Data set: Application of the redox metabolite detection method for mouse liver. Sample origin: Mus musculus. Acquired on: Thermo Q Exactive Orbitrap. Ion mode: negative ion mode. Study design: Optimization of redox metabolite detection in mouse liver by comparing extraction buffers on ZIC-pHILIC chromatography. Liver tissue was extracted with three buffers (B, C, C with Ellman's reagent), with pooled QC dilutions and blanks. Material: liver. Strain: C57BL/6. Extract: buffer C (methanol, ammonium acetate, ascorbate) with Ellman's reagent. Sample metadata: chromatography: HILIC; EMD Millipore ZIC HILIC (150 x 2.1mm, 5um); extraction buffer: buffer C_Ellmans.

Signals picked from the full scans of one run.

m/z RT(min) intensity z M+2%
788.737 19.70 3.7e4 - -
683.443 19.71 3.7e4 - -
930.694 19.72 2.6e5 1 -
166.957 19.72 1.9e5 - -
844.728 19.72 1.4e5 - -
348.388 19.72 7.5e4 - -
950.692 19.72 6.8e4 - -
983.677 19.72 5.1e4 - -
767.418 19.72 4.9e4 - -
792.246 19.72 3.6e4 - -
666.783 19.72 3.4e4 - -
101.981 19.72 3.2e4 - -
184.968 19.75 4.7e5 - -
718.764 19.75 3.6e5 1 -
312.914 19.75 3.6e5 - -
633.297 19.75 5.2e4 - -
686.281 19.75 4.1e4 2 -
894.701 19.75 3.7e4 - -
821.721 19.75 3.5e4 - -
402.873 19.77 3.0e4 - -
685.779 19.77 2.2e5 1 -
144.976 19.77 1.9e5 - -
401.370 19.77 7.8e4 - -
860.052 19.77 5.9e4 - -
841.719 19.77 3.6e4 - -
333.899 19.77 3.3e4 - -
652.791 19.80 8.9e4 - -
96.988 19.80 8.5e4 - -
768.739 19.80 3.8e4 - -
115.076 19.82 2.9e5 - -
101.061 19.82 1.4e5 - -
613.802 19.82 5.8e4 - -
272.922 19.82 4.8e4 - -
746.748 19.82 4.3e4 - -
885.700 19.82 4.0e4 1 -
779.735 19.87 5.0e4 - -
799.731 19.87 3.8e4 - -
673.770 19.90 6.0e4 - -
693.765 19.90 5.5e4 - -
567.802 19.90 4.5e4 - -
852.716 19.90 4.0e4 - -
640.782 19.92 5.9e4 - -
89.024 19.92 3.6e5 - -
726.752 19.92 7.6e4 - -
620.786 19.92 6.8e4 - -
668.765 19.92 3.1e4 - -
116.929 19.95 2.3e5 - -
355.873 19.95 1.4e5 1 -
408.855 19.95 1.4e5 1 -
375.869 19.95 9.6e4 - -
840.705 19.95 7.9e4 - -
734.738 19.95 7.6e4 - -
946.670 19.95 4.6e4 - -
754.736 19.95 3.6e4 - -
807.717 19.95 3.5e4 - -
116.960 19.97 3.4e5 - -
562.800 19.97 8.6e4 - -
648.769 19.97 3.7e4 1 -
405.847 19.97 3.5e4 - -
416.842 20.00 3.1e5 1 7
456.835 20.00 1.7e5 1 16
628.773 20.00 1.3e5 - -
522.806 20.00 1.2e5 - -
856.679 20.00 5.0e4 - -
306.986 20.00 4.0e4 - -
352.865 20.00 4.0e4 - -
383.857 20.00 3.3e4 - -
93.019 20.00 3.3e4 - -
350.870 20.02 2.6e5 - -
310.878 20.02 2.9e5 1 -
578.774 20.02 5.3e4 - -
750.715 20.02 5.2e4 - -
363.860 20.02 5.0e4 - -
372.861 20.02 3.9e4 - -
538.780 20.04 7.7e4 - -
644.747 20.04 6.0e4 - -
72.970 20.05 2.0e5 - -
424.829 20.05 5.8e4 - -
344.853 20.05 3.0e4 - -
872.654 20.05 3.0e4 - -
244.906 20.07 4.2e5 - -
366.844 20.07 1.8e5 - -
432.816 20.07 1.8e5 1 16
472.809 20.07 9.4e4 - -
676.696 20.07 4.3e4 1 -
222.924 20.07 4.2e4 - -
660.720 20.07 4.0e4 - -
766.688 20.07 3.1e4 - -
246.904 20.07 3.1e4 - -
594.748 20.07 3.1e4 - -
610.723 20.09 3.3e4 - -
138.942 20.10 2.4e5 - -
326.852 20.10 2.3e5 - -
178.934 20.10 1.0e5 - -
488.783 20.10 8.2e4 - -
554.755 20.10 6.7e4 - -
570.729 20.10 6.1e4 - -
328.850 20.10 4.0e4 - -
206.912 20.10 3.7e4 - -
440.803 20.10 3.2e4 - -
